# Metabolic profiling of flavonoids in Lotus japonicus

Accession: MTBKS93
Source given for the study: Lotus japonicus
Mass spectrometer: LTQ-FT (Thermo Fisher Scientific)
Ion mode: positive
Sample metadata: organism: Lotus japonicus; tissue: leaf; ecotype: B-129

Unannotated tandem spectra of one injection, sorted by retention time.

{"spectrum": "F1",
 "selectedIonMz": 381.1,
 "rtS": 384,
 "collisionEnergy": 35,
 "productMz": [201.0, 219.1, 311.9, 313.0, 314.0],
 "int": [21, 28, 100, 17, 12]}

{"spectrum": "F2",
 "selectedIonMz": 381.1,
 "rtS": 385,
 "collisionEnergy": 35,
 "productMz": [201.0, 219.0, 311.9, 312.9, 314.0],
 "int": [24, 32, 100, 11, 8]}

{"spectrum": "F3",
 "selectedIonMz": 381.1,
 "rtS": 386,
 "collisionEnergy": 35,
 "productMz": [201.1, 219.1, 220.2, 312.0, 312.8, 314.1],
 "int": [63, 45, 5, 100, 12, 5]}

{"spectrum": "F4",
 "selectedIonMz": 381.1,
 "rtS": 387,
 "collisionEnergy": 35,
 "productMz": [201.1, 219.0, 311.9, 313.0, 314.0],
 "int": [33, 36, 100, 5, 10]}

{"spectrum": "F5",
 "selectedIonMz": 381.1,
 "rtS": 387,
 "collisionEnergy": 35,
 "productMz": [201.0, 202.1, 219.1, 312.0, 313.1],
 "int": [37, 6, 55, 100, 12]}

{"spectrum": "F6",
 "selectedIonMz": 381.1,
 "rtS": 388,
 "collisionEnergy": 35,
 "productMz": [201.1, 219.0, 220.0, 312.0, 313.0, 314.0],
 "int": [80, 56, 8, 100, 14, 13]}

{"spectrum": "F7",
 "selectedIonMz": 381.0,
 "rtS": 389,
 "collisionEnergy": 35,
 "productMz": [201.1, 219.0, 220.2, 312.0, 313.1, 314.1],
 "int": [55, 36, 6, 100, 18, 16]}

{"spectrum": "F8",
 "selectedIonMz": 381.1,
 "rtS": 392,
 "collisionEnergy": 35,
 "productMz": [201.1, 219.1, 311.3, 312.0, 313.1, 314.0],
 "int": [51, 52, 6, 100, 13, 11]}

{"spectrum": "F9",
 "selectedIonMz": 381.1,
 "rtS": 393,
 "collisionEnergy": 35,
 "productMz": [201.1, 219.1, 312.0, 313.1, 314.1],
 "int": [38, 34, 100, 22, 8]}

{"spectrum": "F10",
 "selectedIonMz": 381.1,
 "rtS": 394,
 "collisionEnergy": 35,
 "productMz": [201.1, 219.1, 312.0, 313.0],
 "int": [20, 33, 100, 13]}

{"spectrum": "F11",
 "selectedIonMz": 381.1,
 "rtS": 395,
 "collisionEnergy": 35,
 "productMz": [201.0, 219.1, 311.1, 312.0, 313.0, 314.0],
 "int": [27, 41, 8, 100, 7, 5]}

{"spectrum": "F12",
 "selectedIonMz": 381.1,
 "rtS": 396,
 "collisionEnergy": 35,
 "productMz": [201.0, 219.1, 311.9, 312.9, 314.1],
 "int": [27, 21, 100, 21, 14]}

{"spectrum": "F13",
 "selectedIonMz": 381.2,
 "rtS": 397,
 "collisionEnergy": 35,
 "productMz": [201.1, 219.1, 312.0, 313.0, 314.1],
 "int": [17, 14, 100, 13, 12]}

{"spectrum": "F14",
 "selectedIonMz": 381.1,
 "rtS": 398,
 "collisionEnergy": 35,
 "productMz": [201.1, 219.1, 312.0, 313.1, 314.1],
 "int": [12, 16, 100, 14, 13]}

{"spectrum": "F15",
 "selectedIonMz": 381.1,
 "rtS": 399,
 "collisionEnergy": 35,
 "productMz": [201.1, 219.0, 311.9, 313.1, 314.0],
 "int": [22, 19, 100, 13, 10]}

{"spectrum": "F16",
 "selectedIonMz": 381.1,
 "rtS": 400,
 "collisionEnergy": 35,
 "productMz": [201.1, 219.1, 311.9, 313.0, 313.9],
 "int": [15, 13, 100, 12, 12]}

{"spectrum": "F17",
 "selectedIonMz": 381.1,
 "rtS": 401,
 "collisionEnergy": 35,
 "productMz": [201.1, 219.0, 312.0, 313.0, 314.1],
 "int": [4, 7, 100, 11, 10]}

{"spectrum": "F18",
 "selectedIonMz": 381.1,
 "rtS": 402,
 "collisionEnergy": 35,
 "productMz": [201.0, 219.0, 312.0, 313.1, 314.1],
 "int": [5, 6, 100, 17, 11]}

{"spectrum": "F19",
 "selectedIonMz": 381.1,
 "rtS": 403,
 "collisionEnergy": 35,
 "productMz": [201.0, 219.0, 311.9, 312.9, 314.0],
 "int": [8, 9, 100, 10, 7]}

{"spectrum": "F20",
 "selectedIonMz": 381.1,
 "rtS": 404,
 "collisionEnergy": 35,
 "productMz": [201.1, 219.0, 311.9, 312.9, 314.1],
 "int": [6, 6, 100, 10, 14]}

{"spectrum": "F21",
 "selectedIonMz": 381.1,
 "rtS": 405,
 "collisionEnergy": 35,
 "productMz": [200.9, 219.0, 311.9, 313.0, 314.1],
 "int": [6, 5, 100, 12, 10]}

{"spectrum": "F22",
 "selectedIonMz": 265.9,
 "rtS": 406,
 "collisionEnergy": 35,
 "productMz": [219.1, 236.0, 249.1],
 "int": [5, 5, 100]}

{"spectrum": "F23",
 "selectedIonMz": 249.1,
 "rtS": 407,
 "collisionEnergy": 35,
 "productMz": [101.0, 115.0, 117.1, 173.0, 175.0, 229.1, 231.2],
 "int": [6, 29, 13, 100, 7, 5, 7]}

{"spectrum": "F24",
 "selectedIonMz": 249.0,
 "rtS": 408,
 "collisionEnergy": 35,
 "productMz": [101.0, 115.1, 117.1, 173.0, 175.1, 230.1, 231.1],
 "int": [6, 32, 12, 100, 5, 5, 8]}

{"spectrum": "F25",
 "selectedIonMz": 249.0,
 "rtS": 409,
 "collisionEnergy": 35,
 "productMz": [101.0, 115.0, 117.0, 173.0, 174.2, 175.1, 229.1, 231.1],
 "int": [5, 32, 9, 100, 5, 6, 4, 7]}

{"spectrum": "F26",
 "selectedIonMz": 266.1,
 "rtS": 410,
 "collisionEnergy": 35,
 "productMz": [236.1, 249.1],
 "int": [5, 100]}

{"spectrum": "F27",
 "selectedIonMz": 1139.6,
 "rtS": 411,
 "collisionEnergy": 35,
 "productMz": [1081.6, 1082.6, 1083.7, 1121.6, 1122.6, 1123.7],
 "int": [100, 63, 21, 36, 24, 7]}

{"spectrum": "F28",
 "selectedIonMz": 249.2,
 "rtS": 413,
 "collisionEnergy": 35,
 "productMz": [101.1, 115.0, 117.0, 173.0, 174.1, 175.1, 227.9, 229.1, 231.1],
 "int": [5, 35, 14, 100, 6, 7, 4, 7, 8]}

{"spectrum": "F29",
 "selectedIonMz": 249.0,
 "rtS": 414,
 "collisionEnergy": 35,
 "productMz": [101.0, 115.1, 117.1, 173.0, 175.2, 229.1, 231.0],
 "int": [5, 35, 13, 100, 7, 5, 8]}

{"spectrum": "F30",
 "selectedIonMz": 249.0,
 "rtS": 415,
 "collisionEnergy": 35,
 "productMz": [101.0, 115.1, 117.0, 173.0, 175.0, 228.0, 231.0],
 "int": [5, 32, 12, 100, 6, 5, 7]}
